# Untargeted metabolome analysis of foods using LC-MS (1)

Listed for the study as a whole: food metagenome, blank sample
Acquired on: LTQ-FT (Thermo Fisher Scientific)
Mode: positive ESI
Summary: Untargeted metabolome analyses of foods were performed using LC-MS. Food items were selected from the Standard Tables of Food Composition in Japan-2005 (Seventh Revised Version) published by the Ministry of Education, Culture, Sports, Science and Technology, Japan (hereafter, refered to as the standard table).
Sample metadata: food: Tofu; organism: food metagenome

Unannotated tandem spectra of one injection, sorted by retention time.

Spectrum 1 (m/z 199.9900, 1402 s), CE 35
158.919 / 999, 172.124 / 87, 182.111 / 53

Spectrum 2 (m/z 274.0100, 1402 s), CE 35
185.104 / 125, 201.951 / 648, 210.877 / 999, 214.094 / 487, 228.094 / 382, 237.964 / 278, 246.025 / 561, 257.753 / 280

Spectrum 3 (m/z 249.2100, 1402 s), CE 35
172.911 / 999, 175.019 / 87, 190.976 / 42, 202.943 / 30, 231.064 / 440, 238.297 / 46

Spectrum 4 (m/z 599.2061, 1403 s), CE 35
240.927 / 221, 292.748 / 64, 348.775 / 68, 392.204 / 91, 426.371 / 109, 453.944 / 60, 470.073 / 82, 475.229 / 250, 484.340 / 72, 506.980 / 167, 534.392 / 220, 548.235 / 441, 553.435 / 77, 556.041 / 351, 570.683 / 419, 581.922 / 115, 587.302 / 192, 588.766 / 414, 591.393 / 999

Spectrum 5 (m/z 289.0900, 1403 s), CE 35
126.981 / 999, 171.199 / 42, 199.038 / 23, 226.833 / 23, 242.215 / 31, 243.187 / 21, 245.860 / 22, 261.178 / 48, 269.832 / 61, 271.180 / 163, 279.908 / 44

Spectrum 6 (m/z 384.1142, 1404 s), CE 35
252.063 / 999

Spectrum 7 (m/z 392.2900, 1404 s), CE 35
148.961 / 999, 167.079 / 666, 181.214 / 204, 229.843 / 375, 261.229 / 349, 278.980 / 287, 280.140 / 759, 288.778 / 316, 353.758 / 147, 374.180 / 729, 375.302 / 168

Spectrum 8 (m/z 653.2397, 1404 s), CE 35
465.912 / 653, 487.929 / 142, 491.110 / 555, 536.909 / 380, 590.865 / 505, 621.802 / 918, 635.169 / 868, 644.881 / 999

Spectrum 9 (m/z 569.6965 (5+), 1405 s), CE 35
529.410 / 116, 533.147 / 193, 537.323 / 126, 544.604 / 90, 611.067 / 166, 633.456 / 109, 636.630 / 73, 643.235 / 165, 643.943 / 384, 675.712 / 281, 762.970 / 68, 814.900 / 68, 852.002 / 81, 857.826 / 81, 1892.853 / 145, 1905.146 / 117, 1906.878 / 120, 1918.977 / 70, 1946.880 / 186, 1949.348 / 115, 1956.834 / 95, 1959.056 / 143, 1960.104 / 905, 1961.520 / 150, 1962.865 / 340, 1963.815 / 120, 1964.787 / 109, 1967.935 / 126, 1975.310 / 134, 1981.435 / 148, 1987.977 / 558, 1989.193 / 83, 1993.492 / 999, 1994.451 / 256, 1998.362 / 475, 1999.562 / 98

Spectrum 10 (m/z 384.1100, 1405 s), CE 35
252.132 / 999, 366.447 / 21, 372.044 / 22

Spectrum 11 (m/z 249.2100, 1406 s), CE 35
158.892 / 26, 172.968 / 999, 174.957 / 112, 176.043 / 24, 193.229 / 32, 203.163 / 69, 206.864 / 20, 218.949 / 22, 220.949 / 32, 222.818 / 22, 225.819 / 22, 230.880 / 345

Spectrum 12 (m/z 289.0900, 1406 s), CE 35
126.990 / 999, 136.936 / 46, 171.107 / 36, 227.021 / 24, 245.723 / 37, 271.006 / 50, 280.701 / 50

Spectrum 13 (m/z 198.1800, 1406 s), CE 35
78.947 / 60, 80.994 / 224, 82.962 / 412, 92.947 / 136, 95.019 / 105, 97.017 / 279, 99.081 / 26, 107.095 / 135, 108.924 / 21, 110.885 / 88, 121.046 / 245, 123.044 / 55, 124.890 / 31, 128.126 / 80, 135.015 / 48, 139.066 / 75, 151.900 / 47, 154.146 / 70, 155.138 / 47, 156.859 / 999, 162.849 / 36, 180.129 / 190, 181.034 / 183

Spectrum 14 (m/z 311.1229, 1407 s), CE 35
136.016 / 28, 137.059 / 45, 164.938 / 180, 166.098 / 220, 182.014 / 855, 183.045 / 999, 249.115 / 26, 294.073 / 74, 295.189 / 134

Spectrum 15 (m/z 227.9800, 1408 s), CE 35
186.896 / 999, 209.928 / 95

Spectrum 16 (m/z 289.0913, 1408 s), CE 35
120.030 / 21, 127.056 / 999, 224.922 / 52, 229.246 / 37, 235.248 / 62, 244.863 / 60, 246.273 / 31, 264.978 / 21, 270.318 / 26, 270.928 / 80, 275.292 / 36, 280.269 / 65

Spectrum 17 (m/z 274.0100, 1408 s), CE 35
232.850 / 366, 253.673 / 384, 255.604 / 999, 256.338 / 376, 258.568 / 79, 261.107 / 260

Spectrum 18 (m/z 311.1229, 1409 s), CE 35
136.091 / 48, 136.988 / 27, 164.946 / 153, 165.975 / 172, 182.017 / 719, 183.071 / 999, 294.088 / 83, 295.112 / 127

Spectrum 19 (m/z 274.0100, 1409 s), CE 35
139.925 / 59, 163.155 / 85, 182.889 / 77, 185.916 / 71, 187.038 / 110, 216.050 / 191, 228.081 / 986, 229.933 / 766, 232.945 / 999, 242.900 / 71, 244.907 / 84, 251.143 / 198, 255.119 / 388, 256.024 / 582, 264.952 / 537, 265.858 / 134

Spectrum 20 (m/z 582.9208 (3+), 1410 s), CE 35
240.145 / 48, 431.515 / 48, 465.152 / 116, 497.476 / 880, 515.178 / 22, 543.426 / 55, 571.392 / 336, 573.066 / 23, 601.483 / 34, 624.094 / 51, 633.085 / 70, 636.552 / 38, 649.456 / 42, 650.467 / 49, 659.873 / 39, 696.991 / 21, 723.483 / 66, 736.513 / 22, 744.256 / 50, 745.678 / 999, 746.526 / 34, 748.330 / 25, 1075.599 / 33, 1170.420 / 28, 1336.188 / 44, 1553.202 / 23, 1656.021 / 71

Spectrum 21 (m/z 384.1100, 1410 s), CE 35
234.271 / 52, 252.077 / 999, 268.132 / 41, 343.246 / 25, 378.104 / 109

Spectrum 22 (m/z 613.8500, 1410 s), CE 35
268.162 / 109, 270.996 / 43, 276.033 / 55, 291.977 / 43, 352.128 / 35, 365.210 / 85, 387.306 / 121, 440.504 / 108, 467.205 / 166, 485.099 / 89, 516.820 / 65, 527.217 / 999, 527.871 / 325, 528.553 / 47, 563.869 / 123, 570.272 / 161, 575.377 / 185, 576.236 / 65, 578.381 / 175, 584.513 / 130, 586.009 / 198, 594.183 / 62, 595.051 / 65, 600.885 / 156

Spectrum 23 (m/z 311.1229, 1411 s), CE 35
135.980 / 42, 137.042 / 26, 164.960 / 197, 166.050 / 151, 182.020 / 797, 182.978 / 999, 249.022 / 28, 294.296 / 71, 295.152 / 150

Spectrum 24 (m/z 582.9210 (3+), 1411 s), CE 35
240.060 / 31, 431.447 / 67, 497.487 / 632, 534.072 / 23, 561.814 / 32, 567.719 / 38, 568.356 / 25, 571.178 / 340, 619.001 / 24, 632.973 / 243, 635.878 / 27, 649.801 / 104, 653.126 / 21, 693.374 / 44, 697.122 / 26, 728.775 / 22, 736.943 / 37, 745.662 / 999, 791.941 / 36, 793.029 / 26, 801.282 / 49, 802.029 / 20

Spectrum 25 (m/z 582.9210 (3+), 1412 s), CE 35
194.856 / 26, 240.030 / 63, 241.119 / 34, 431.412 / 169, 432.299 / 36, 497.424 / 880, 498.154 / 219, 534.322 / 28, 562.089 / 58, 565.114 / 47, 571.157 / 614, 572.024 / 150, 573.594 / 95, 575.072 / 52, 627.240 / 42, 632.907 / 196, 634.010 / 99, 636.652 / 31, 641.349 / 42, 649.950 / 233, 650.743 / 28, 693.016 / 30, 736.673 / 66, 737.370 / 49, 744.030 / 36, 745.419 / 999, 746.066 / 799, 746.909 / 29, 791.791 / 41, 792.888 / 32, 793.570 / 30, 801.413 / 31, 862.590 / 25, 963.132 / 24, 1304.647 / 29, 1344.777 / 24

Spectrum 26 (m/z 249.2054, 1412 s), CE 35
116.952 / 128, 133.067 / 35, 169.019 / 29, 172.973 / 999, 191.109 / 60, 203.030 / 83, 206.864 / 24, 208.098 / 72, 208.958 / 49, 221.120 / 25, 231.018 / 365

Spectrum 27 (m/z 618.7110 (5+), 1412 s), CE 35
540.507 / 107, 555.023 / 98, 563.525 / 75, 581.619 / 505, 586.521 / 168, 592.119 / 180, 596.015 / 104, 639.984 / 101, 643.450 / 188, 647.966 / 119, 657.074 / 119, 694.585 / 104, 703.386 / 305, 708.057 / 91, 762.840 / 84, 1745.233 / 77, 1854.730 / 220, 1890.597 / 148, 1897.640 / 96, 1904.532 / 296, 1910.675 / 136, 1929.421 / 113, 1933.935 / 160, 1940.044 / 120, 1952.154 / 117, 1959.766 / 94, 1965.730 / 194, 1967.581 / 131, 1975.003 / 999, 1976.578 / 825, 1982.644 / 564, 1985.003 / 980, 1986.458 / 867, 1989.472 / 374, 1990.696 / 100, 1998.600 / 150

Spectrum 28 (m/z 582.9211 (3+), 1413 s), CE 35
240.172 / 95, 431.180 / 35, 491.630 / 73, 497.503 / 999, 498.380 / 45, 516.168 / 53, 562.196 / 61, 565.746 / 41, 568.156 / 28, 571.186 / 512, 621.901 / 71, 623.831 / 29, 633.082 / 285, 649.708 / 49, 650.345 / 62, 688.991 / 27, 696.895 / 26, 697.865 / 20, 720.914 / 25, 724.094 / 24, 736.600 / 40, 745.664 / 914, 746.695 / 45, 792.335 / 45, 801.082 / 46, 801.685 / 21, 1339.620 / 22

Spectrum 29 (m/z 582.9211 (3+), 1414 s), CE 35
226.250 / 24, 240.060 / 73, 258.089 / 28, 431.380 / 65, 432.483 / 23, 464.467 / 22, 491.462 / 41, 492.151 / 45, 497.595 / 907, 499.417 / 40, 530.565 / 22, 565.158 / 37, 565.909 / 36, 567.789 / 42, 571.350 / 551, 572.369 / 32, 573.478 / 32, 633.043 / 246, 633.961 / 40, 645.460 / 29, 649.801 / 164, 650.747 / 40, 693.489 / 28, 736.344 / 22, 737.120 / 70, 743.336 / 41, 745.687 / 999, 746.575 / 207, 750.804 / 22, 791.945 / 36, 793.520 / 29, 801.448 / 32

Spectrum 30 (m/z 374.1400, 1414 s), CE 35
212.061 / 999, 359.321 / 26

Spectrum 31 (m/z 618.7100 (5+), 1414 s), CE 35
525.926 / 148, 537.642 / 139, 565.260 / 171, 572.305 / 127, 581.684 / 921, 592.446 / 646, 596.717 / 156, 603.158 / 135, 629.633 / 125, 636.415 / 328, 643.411 / 338, 647.883 / 127, 675.361 / 185, 689.877 / 168, 704.201 / 154, 707.983 / 327, 851.974 / 151, 857.294 / 215, 858.183 / 178, 1870.258 / 216, 1894.372 / 243, 1912.503 / 171, 1944.933 / 133, 1950.132 / 403, 1969.217 / 999, 1974.831 / 356, 1977.932 / 672, 1979.021 / 492, 1979.899 / 501, 1983.360 / 195, 1984.097 / 187, 1988.846 / 441, 1989.909 / 435, 1993.594 / 312, 1995.871 / 122, 1999.769 / 138

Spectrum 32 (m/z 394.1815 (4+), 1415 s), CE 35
361.763 / 41, 468.783 / 999, 469.533 / 23

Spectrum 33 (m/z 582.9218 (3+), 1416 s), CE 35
216.154 / 57, 240.258 / 106, 241.324 / 32, 258.115 / 48, 431.347 / 83, 465.207 / 26, 474.371 / 27, 497.626 / 939, 498.464 / 79, 538.098 / 58, 571.493 / 464, 624.340 / 31, 628.507 / 61, 633.044 / 51, 634.029 / 53, 640.753 / 24, 649.713 / 162, 650.376 / 87, 697.144 / 72, 745.748 / 999, 746.529 / 120, 792.203 / 160, 801.572 / 129, 1143.337 / 26, 1171.365 / 26, 1279.023 / 30

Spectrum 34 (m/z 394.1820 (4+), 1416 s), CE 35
171.012 / 25, 361.801 / 40, 380.278 / 27, 468.789 / 999

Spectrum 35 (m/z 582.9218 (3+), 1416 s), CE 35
230.363 / 34, 240.148 / 106, 242.943 / 32, 391.135 / 36, 428.930 / 31, 431.252 / 93, 485.333 / 27, 492.159 / 109, 493.949 / 24, 497.548 / 999, 498.548 / 38, 547.333 / 52, 565.464 / 52, 571.017 / 165, 571.651 / 78, 594.684 / 28, 624.401 / 45, 628.361 / 68, 629.419 / 65, 631.831 / 36, 633.224 / 310, 634.041 / 41, 649.962 / 276, 650.938 / 60, 659.001 / 30, 666.676 / 40, 673.467 / 38, 702.960 / 90, 704.552 / 41, 709.864 / 45, 736.709 / 27, 745.646 / 953, 746.694 / 283, 792.069 / 163, 1017.241 / 30, 1693.548 / 24

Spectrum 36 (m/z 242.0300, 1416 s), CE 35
113.873 / 93, 165.134 / 39, 189.105 / 40, 200.777 / 999, 210.061 / 151, 214.106 / 180, 223.755 / 199

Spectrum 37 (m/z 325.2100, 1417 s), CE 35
195.965 / 23, 213.136 / 52, 268.179 / 307, 269.162 / 999, 307.152 / 24

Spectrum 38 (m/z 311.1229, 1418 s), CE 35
136.027 / 36, 165.033 / 170, 182.004 / 999, 293.224 / 23, 294.152 / 76

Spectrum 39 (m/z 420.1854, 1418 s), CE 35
291.124 / 59, 302.052 / 33, 316.352 / 327, 331.396 / 171, 338.249 / 86, 358.166 / 149, 366.390 / 81, 376.423 / 109, 379.005 / 316, 383.317 / 45, 389.066 / 531, 392.967 / 68, 395.855 / 229, 398.006 / 162, 402.265 / 999, 413.981 / 618

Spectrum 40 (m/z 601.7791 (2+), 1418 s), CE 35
241.083 / 38, 307.039 / 34, 384.484 / 29, 462.925 / 51, 468.260 / 999, 468.990 / 78, 484.848 / 27, 496.560 / 29, 527.029 / 81, 536.015 / 57, 536.794 / 23, 538.211 / 24, 544.781 / 200, 545.665 / 96, 557.258 / 43, 561.356 / 40, 564.994 / 43, 578.430 / 30, 579.581 / 30, 580.237 / 32, 587.494 / 40, 589.378 / 88, 593.124 / 200, 619.009 / 32, 663.160 / 77, 707.945 / 69, 735.397 / 993, 736.551 / 310, 744.370 / 61, 775.221 / 104, 846.300 / 29, 858.879 / 141, 942.211 / 48, 960.682 / 109, 961.509 / 115, 1056.738 / 50
